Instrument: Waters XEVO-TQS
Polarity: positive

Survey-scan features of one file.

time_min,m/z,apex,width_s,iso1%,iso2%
0.85,252.685,2.2e7,9,-,-
0.85,251.149,2.2e7,9,-,-
0.85,250.701,2.1e7,10,-,-
0.85,272.019,2.0e7,7,-,-
0.85,268.370,2.0e7,9,-,-
0.85,253.133,2.0e7,9,-,-
0.85,270.354,1.9e7,11,-,-
0.85,250.509,1.9e7,9,-,-
0.85,262.928,1.9e7,12,-,-
0.85,263.056,1.9e7,10,-,-
0.85,161.841,1.9e7,8,-,-
0.85,271.827,1.9e7,8,-,-
0.85,271.891,1.8e7,8,-,-
0.85,252.557,1.8e7,9,-,-
0.85,268.754,1.8e7,11,-,-
0.85,271.955,1.7e7,8,-,-
0.85,269.330,1.7e7,9,-,-
0.85,271.699,1.7e7,7,-,-
0.85,272.147,1.7e7,7,-,-
0.85,268.946,1.7e7,10,-,-
0.85,268.626,1.7e7,10,-,-
0.85,269.010,1.7e7,9,-,-
0.85,268.434,1.6e7,7,-,-
0.85,271.571,1.6e7,8,-,-
0.85,271.635,1.6e7,8,-,-
0.85,449.661,1.6e7,11,-,-
0.85,250.445,1.5e7,8,-,-
0.85,267.346,1.4e7,8,-,-
0.85,271.507,1.3e7,5,-,-
0.85,344.934,1.2e7,7,-,-
0.85,341.605,1.1e7,5,-,-
0.87,359.146,3.6e7,15,-,-
0.87,358.313,3.6e7,13,-,-
0.87,356.393,3.5e7,14,-,-
0.87,357.097,3.4e7,13,-,-
0.87,357.161,3.3e7,14,-,-
0.87,356.329,2.7e7,11,-,-
0.87,250.893,2.7e7,11,-,-
0.87,447.741,2.6e7,14,-,-
0.87,359.210,2.6e7,14,-,-
0.87,447.549,2.5e7,16,-,-
0.87,447.485,2.5e7,16,-,-
0.87,250.765,2.5e7,9,-,-
0.87,447.805,2.5e7,15,-,-
0.87,252.941,2.4e7,10,-,-
0.87,447.613,2.4e7,16,-,-
0.87,447.869,2.3e7,16,-,-
0.87,447.229,2.3e7,11,-,-
0.87,252.877,2.3e7,11,-,-
0.87,358.249,2.3e7,13,-,-
0.87,447.357,2.2e7,15,-,-
0.87,798.575,2.2e7,20,-,-
0.87,447.933,2.1e7,14,-,-
0.87,447.293,2.1e7,16,-,-
0.87,253.069,2.0e7,13,-,-
0.87,449.789,1.9e7,9,-,-
0.87,271.763,1.9e7,8,-,-
0.87,447.997,1.8e7,12,-,-
0.87,357.225,1.8e7,15,-,-
0.87,356.265,1.8e7,8,-,-
0.87,449.597,1.7e7,11,-,-
0.87,252.621,1.7e7,9,-,-
0.87,445.629,1.7e7,11,-,-
0.87,448.061,1.7e7,11,-,-
0.87,799.535,1.7e7,21,-,-
0.87,445.693,1.7e7,14,-,-
0.87,268.818,1.7e7,8,-,-
0.87,445.821,1.7e7,11,-,-
0.87,449.469,1.6e7,11,-,-
0.87,445.757,1.6e7,11,-,-
0.87,252.493,1.6e7,9,-,-
0.87,359.274,1.6e7,9,-,-
0.87,269.138,1.5e7,9,-,-
0.87,449.341,1.5e7,10,-,-
0.87,445.437,1.5e7,11,-,-
0.87,449.981,1.4e7,9,-,-
0.87,445.372,1.4e7,10,-,-
0.87,252.429,1.4e7,8,-,-
0.87,449.917,1.4e7,11,-,-
0.87,341.861,1.4e7,8,-,-
0.87,341.797,1.4e7,5,-,-
0.87,449.277,1.4e7,10,-,-
0.87,445.949,1.4e7,11,-,-
0.87,270.418,1.2e7,7,-,-
0.87,447.165,1.2e7,11,-,-
0.87,359.338,1.2e7,5,-,-
0.87,341.989,1.2e7,9,-,-
0.87,341.925,1.2e7,5,-,-
0.87,144.491,1.1e7,7,-,-
0.89,447.677,2.6e7,15,-,-
0.89,447.421,2.2e7,15,-,-
0.89,449.725,1.7e7,10,-,-
0.89,449.853,1.7e7,12,-,-
0.89,445.501,1.6e7,7,-,-
0.89,536.461,1.5e7,15,-,-
0.89,538.318,1.4e7,9,-,-
0.89,538.830,1.3e7,10,-,-
0.89,341.733,1.2e7,7,-,-
0.89,341.669,1.2e7,5,-,-
0.91,798.959,2.5e7,21,-,-
0.91,798.639,2.3e7,20,-,-
0.91,798.511,1.8e7,20,-,-
0.91,800.175,1.8e7,15,-,-
0.91,536.397,1.7e7,16,-,-
0.91,449.405,1.5e7,10,-,-
0.91,538.766,1.5e7,12,-,-
0.91,449.533,1.5e7,11,-,-
0.91,538.702,1.5e7,15,-,-
0.91,538.510,1.5e7,11,-,-
0.91,536.717,1.4e7,23,-,-
0.91,445.885,1.4e7,11,-,-
0.91,538.638,1.4e7,10,-,-
0.91,536.653,1.4e7,22,-,-
0.91,538.574,1.4e7,10,-,-
0.91,801.455,1.1e7,12,-,-
0.91,798.319,1.0e7,11,-,-
0.93,798.703,2.2e7,20,-,-
0.93,799.215,2.1e7,20,-,-
0.93,799.599,2.0e7,19,-,-
0.93,799.279,2.0e7,21,-,-
0.93,800.047,1.9e7,20,-,-
0.93,799.983,1.8e7,19,-,-
0.93,799.663,1.8e7,16,-,-
0.93,833.586,1.7e7,12,-,-
0.93,799.727,1.7e7,20,-,-
0.93,536.333,1.7e7,16,-,-
0.93,801.007,1.7e7,14,-,-
0.93,537.869,1.7e7,12,-,-
0.93,800.751,1.7e7,17,-,-
0.93,538.190,1.6e7,9,-,-
0.93,833.522,1.6e7,17,-,-
0.93,537.998,1.6e7,13,-,-
0.93,536.525,1.5e7,14,-,-
0.93,445.565,1.5e7,11,-,-
0.93,801.135,1.5e7,13,-,-
0.93,834.290,1.5e7,5,-,-
0.93,538.446,1.5e7,12,-,-
0.93,834.162,1.3e7,7,-,-
0.95,799.471,2.4e7,20,-,-
0.95,798.895,2.3e7,22,-,-
0.95,799.343,2.1e7,19,-,-
0.95,799.087,2.1e7,20,-,-
0.95,800.111,2.0e7,19,-,-
0.95,799.855,2.0e7,21,-,-
0.95,833.458,2.0e7,78,-,-
0.95,833.778,1.9e7,9,-,-
0.95,831.474,1.8e7,90,-,-
0.95,833.906,1.8e7,15,-,-
0.95,537.677,1.8e7,12,-,-
0.95,800.815,1.7e7,14,-,-
0.95,537.485,1.7e7,10,-,-
0.95,833.330,1.7e7,82,-,-
0.95,537.357,1.7e7,12,-,-
0.95,800.239,1.7e7,15,-,-
0.95,537.805,1.7e7,10,-,-
0.95,800.559,1.7e7,15,-,-
0.95,833.970,1.6e7,14,-,-
0.95,537.934,1.6e7,13,-,-
0.95,760.875,1.6e7,25,-,-
0.95,833.650,1.5e7,10,-,-
0.95,538.061,1.5e7,11,-,-
0.95,800.495,1.5e7,15,-,-
0.95,834.034,1.5e7,11,-,-
0.95,800.303,1.5e7,13,-,-
0.95,801.327,1.5e7,12,-,-
0.95,538.254,1.4e7,10,-,-
0.95,537.101,1.4e7,5,-,-
0.95,536.909,1.4e7,14,-,-
0.95,536.781,1.4e7,19,-,-
0.95,538.382,1.3e7,8,-,-
0.95,536.973,1.3e7,10,-,-
0.95,761.195,1.3e7,5,-,-
0.95,834.226,1.3e7,4,-,-
0.95,801.391,1.3e7,12,-,-
0.95,798.383,1.2e7,12,-,-
0.95,445.308,1.2e7,9,-,-
0.95,538.894,1.2e7,10,-,-
0.96,798.831,2.4e7,22,-,-
0.96,799.023,2.4e7,24,-,-
0.96,537.613,2.0e7,13,-,-
0.96,799.919,1.9e7,20,-,-
0.96,537.549,1.9e7,11,-,-
0.96,537.293,1.9e7,9,-,-
0.96,799.791,1.8e7,20,-,-
0.96,833.266,1.8e7,11,-,-
0.96,751.018,1.8e7,13,-,-
0.96,833.714,1.8e7,51,-,-
0.96,537.742,1.7e7,10,-,-
0.96,798.447,1.7e7,17,-,-
0.96,800.367,1.6e7,15,-,-
0.96,800.879,1.6e7,19,-,-
0.96,800.943,1.6e7,15,-,-
0.96,536.589,1.6e7,14,-,-
0.96,801.071,1.6e7,16,-,-
0.96,833.394,1.6e7,16,-,-
0.96,800.431,1.6e7,15,-,-
0.96,750.954,1.6e7,15,-,-
0.96,750.762,1.6e7,20,-,-
0.96,760.939,1.5e7,29,-,-
0.96,537.229,1.5e7,10,-,-
